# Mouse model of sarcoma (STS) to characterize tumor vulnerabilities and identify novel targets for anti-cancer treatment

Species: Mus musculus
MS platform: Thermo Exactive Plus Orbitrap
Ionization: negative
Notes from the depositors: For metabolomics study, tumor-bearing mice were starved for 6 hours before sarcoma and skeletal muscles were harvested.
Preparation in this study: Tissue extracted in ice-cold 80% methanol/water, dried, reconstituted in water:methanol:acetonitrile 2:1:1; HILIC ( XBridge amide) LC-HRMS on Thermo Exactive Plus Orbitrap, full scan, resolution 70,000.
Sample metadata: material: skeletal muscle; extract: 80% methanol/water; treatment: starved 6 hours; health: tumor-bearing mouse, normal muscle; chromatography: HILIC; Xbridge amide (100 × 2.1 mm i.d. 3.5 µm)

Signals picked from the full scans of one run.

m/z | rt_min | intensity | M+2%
763.787 | 9.12 | 5.5e4 | -
757.271 | 9.12 | 5.0e4 | -
202.939 | 9.12 | 4.7e4 | -
622.824 | 9.12 | 3.6e4 | -
662.829 | 9.12 | 3.4e4 | -
536.862 | 9.12 | 2.8e4 | -
646.803 | 9.14 | 2.4e5 | -
726.750 | 9.14 | 1.9e5 | 46
824.726 | 9.14 | 1.9e5 | -
394.896 | 9.14 | 1.8e5 | -
826.725 | 9.14 | 1.4e5 | -
922.704 | 9.14 | 1.3e5 | -
494.854 | 9.14 | 1.0e5 | -
924.702 | 9.14 | 1.0e5 | -
510.935 | 9.14 | 9.5e4 | -
770.777 | 9.14 | 9.0e4 | -
648.801 | 9.14 | 6.9e4 | -
690.789 | 9.14 | 6.8e4 | -
746.779 | 9.14 | 6.3e4 | -
159.998 | 9.14 | 5.9e4 | -
760.748 | 9.14 | 5.8e4 | -
301.001 | 9.14 | 4.5e4 | -
196.945 | 9.14 | 4.2e4 | -
298.917 | 9.14 | 4.0e4 | -
608.839 | 9.14 | 2.6e4 | -
476.842 | 9.16 | 1.1e5 | -
630.769 | 9.16 | 7.5e4 | -
356.923 | 9.16 | 6.4e4 | -
146.025 | 9.16 | 4.1e4 | -
331.883 | 9.16 | 3.6e4 | -
566.789 | 9.16 | 3.1e4 | -
258.945 | 9.16 | 2.8e4 | -
330.871 | 9.16 | 1.9e4 | -
388.912 | 9.18 | 2.5e5 | 16
628.772 | 9.18 | 2.0e5 | -
256.947 | 9.18 | 1.7e5 | -
314.980 | 9.18 | 1.6e5 | -
492.837 | 9.18 | 1.4e5 | -
590.814 | 9.18 | 1.1e5 | -
788.767 | 9.18 | 1.0e5 | -
396.876 | 9.18 | 9.1e4 | -
532.790 | 9.18 | 7.5e4 | -
524.844 | 9.18 | 7.2e4 | -
466.813 | 9.18 | 6.7e4 | -
298.899 | 9.18 | 6.3e4 | -
550.818 | 9.18 | 5.9e4 | -
463.978 | 9.18 | 5.9e4 | -
263.475 | 9.18 | 4.9e4 | -
387.973 | 9.18 | 4.9e4 | -
380.863 | 9.18 | 4.9e4 | -
494.835 | 9.18 | 3.9e4 | -
246.063 | 9.18 | 3.8e4 | -
354.915 | 9.18 | 3.1e4 | -
782.717 | 9.18 | 3.0e4 | -
215.010 | 9.18 | 2.9e4 | -
808.752 | 9.18 | 2.7e4 | -
355.929 | 9.18 | 2.6e4 | -
221.985 | 9.18 | 2.6e4 | -
274.913 | 9.18 | 2.2e4 | -
239.115 | 9.20 | 3.0e5 | -
432.816 | 9.20 | 2.5e5 | -
196.926 | 9.20 | 2.2e5 | -
530.792 | 9.20 | 1.6e5 | -
378.865 | 9.20 | 1.6e5 | -
394.860 | 9.20 | 1.4e5 | -
254.891 | 9.20 | 1.4e5 | -
280.888 | 9.20 | 1.3e5 | -
292.924 | 9.20 | 1.0e5 | -
252.039 | 9.20 | 1.0e5 | -
426.868 | 9.20 | 8.5e4 | -
290.935 | 9.20 | 8.5e4 | -
370.947 | 9.20 | 8.4e4 | -
214.936 | 9.20 | 8.2e4 | -
289.995 | 9.20 | 8.1e4 | -
187.002 | 9.20 | 6.1e4 | -
592.811 | 9.20 | 6.0e4 | -
468.924 | 9.20 | 5.9e4 | -
384.996 | 9.20 | 5.6e4 | -
216.994 | 9.20 | 5.4e4 | -
368.836 | 9.20 | 5.1e4 | -
194.956 | 9.20 | 4.8e4 | -
264.961 | 9.20 | 4.6e4 | -
488.887 | 9.20 | 4.5e4 | -
336.854 | 9.20 | 4.5e4 | -
452.842 | 9.20 | 4.3e4 | -
488.781 | 9.20 | 3.8e4 | -
330.888 | 9.20 | 3.8e4 | -
478.840 | 9.20 | 3.6e4 | -
532.808 | 9.20 | 3.3e4 | -
434.831 | 9.20 | 3.3e4 | -
282.886 | 9.20 | 3.1e4 | -
265.075 | 9.20 | 3.0e4 | -
300.005 | 9.20 | 2.7e4 | -
354.866 | 9.20 | 2.6e4 | -
566.901 | 9.20 | 2.3e4 | -
225.099 | 9.22 | 2.6e5 | -
328.891 | 9.22 | 1.6e5 | -
232.903 | 9.22 | 1.4e5 | -
238.859 | 9.22 | 1.2e5 | -
116.960 | 9.22 | 1.1e5 | -
296.883 | 9.22 | 1.1e5 | -
160.949 | 9.22 | 1.1e5 | -
336.837 | 9.22 | 9.7e4 | -
230.914 | 9.22 | 9.6e4 | -
434.814 | 9.22 | 9.4e4 | -
292.828 | 9.22 | 7.9e4 | -
192.018 | 9.22 | 7.2e4 | -
354.968 | 9.22 | 6.6e4 | -
390.805 | 9.22 | 5.7e4 | -
272.970 | 9.22 | 5.4e4 | -
396.858 | 9.22 | 4.9e4 | -
376.946 | 9.22 | 4.7e4 | -
288.869 | 9.22 | 4.6e4 | -
286.880 | 9.22 | 3.9e4 | -
452.947 | 9.22 | 3.5e4 | -
256.992 | 9.22 | 3.4e4 | -
198.924 | 9.22 | 3.0e4 | -
191.020 | 9.22 | 2.1e4 | -
115.040 | 9.22 | 2.1e4 | -
176.936 | 9.22 | 2.1e4 | -
219.007 | 9.22 | 1.8e4 | -
572.861 | 9.24 | 2.0e5 | -
416.842 | 9.24 | 1.1e5 | -
530.849 | 9.24 | 1.1e5 | -
628.829 | 9.24 | 7.3e4 | -
630.827 | 9.24 | 4.7e4 | -
150.947 | 9.24 | 4.5e4 | -
140.012 | 9.24 | 4.2e4 | -
271.105 | 9.24 | 4.0e4 | -
726.806 | 9.24 | 3.6e4 | -
256.939 | 9.24 | 3.3e4 | -
132.982 | 9.24 | 3.1e4 | -
103.040 | 9.24 | 2.7e4 | -
220.887 | 9.26 | 3.1e5 | -
556.888 | 9.26 | 2.7e5 | -
314.906 | 9.26 | 2.5e5 | -
432.873 | 9.26 | 2.3e5 | -
416.899 | 9.26 | 2.0e5 | -
318.865 | 9.26 | 2.0e5 | -
378.905 | 9.26 | 2.0e5 | -
476.882 | 9.26 | 1.2e5 | -
180.952 | 9.26 | 1.1e5 | -
296.959 | 9.26 | 1.0e5 | -
492.912 | 9.26 | 1.0e5 | -
412.883 | 9.26 | 9.4e4 | -
362.891 | 9.26 | 6.8e4 | -
434.870 | 9.26 | 6.5e4 | -
322.956 | 9.26 | 3.8e4 | -
400.925 | 9.28 | 2.9e5 | -
119.017 | 9.28 | 2.7e5 | -
580.906 | 9.28 | 1.6e5 | -
378.962 | 9.28 | 1.5e5 | -
556.945 | 9.28 | 1.4e5 | -
248.940 | 9.28 | 9.1e4 | -
444.934 | 9.28 | 9.0e4 | -
142.996 | 9.28 | 7.8e4 | -
572.919 | 9.28 | 6.7e4 | -
356.964 | 9.28 | 5.8e4 | -
224.978 | 9.28 | 5.4e4 | -
222.943 | 9.28 | 4.5e4 | -
114.936 | 9.28 | 2.7e4 | -
298.932 | 9.30 | 3.0e5 | -
540.969 | 9.30 | 2.7e5 | -
564.932 | 9.30 | 2.7e5 | -
482.928 | 9.30 | 2.5e5 | -
622.918 | 9.30 | 2.3e5 | -
380.935 | 9.30 | 1.8e5 | -
306.982 | 9.30 | 1.6e5 | -
704.923 | 9.30 | 1.4e5 | -
744.914 | 9.30 | 9.8e4 | -
412.946 | 9.30 | 8.7e4 | -
346.974 | 9.30 | 8.4e4 | -
526.937 | 9.30 | 8.0e4 | -
566.927 | 9.30 | 7.1e4 | -
728.884 | 9.30 | 6.4e4 | -
720.896 | 9.30 | 5.6e4 | -
826.918 | 9.30 | 4.6e4 | -
168.078 | 9.30 | 2.9e4 | -
664.986 | 9.32 | 2.8e5 | -
688.949 | 9.32 | 2.6e5 | -
388.985 | 9.32 | 1.9e5 | -
646.936 | 9.32 | 1.7e5 | 45
728.940 | 9.32 | 1.5e5 | 35
852.958 | 9.32 | 1.2e5 | -
810.945 | 9.32 | 1.1e5 | -
786.927 | 9.32 | 1.1e5 | -
462.938 | 9.32 | 9.5e4 | -
712.911 | 9.32 | 8.3e4 | -
654.923 | 9.32 | 7.5e4 | -
494.949 | 9.32 | 6.8e4 | -
884.903 | 9.32 | 6.4e4 | -
542.967 | 9.32 | 6.4e4 | -
544.940 | 9.32 | 5.8e4 | -
802.900 | 9.32 | 5.4e4 | -
892.949 | 9.32 | 4.9e4 | -
185.043 | 9.32 | 4.6e4 | -
428.978 | 9.32 | 4.5e4 | -
746.909 | 9.32 | 4.5e4 | -
692.941 | 9.32 | 1.7e4 | -
299.007 | 9.34 | 3.1e5 | -
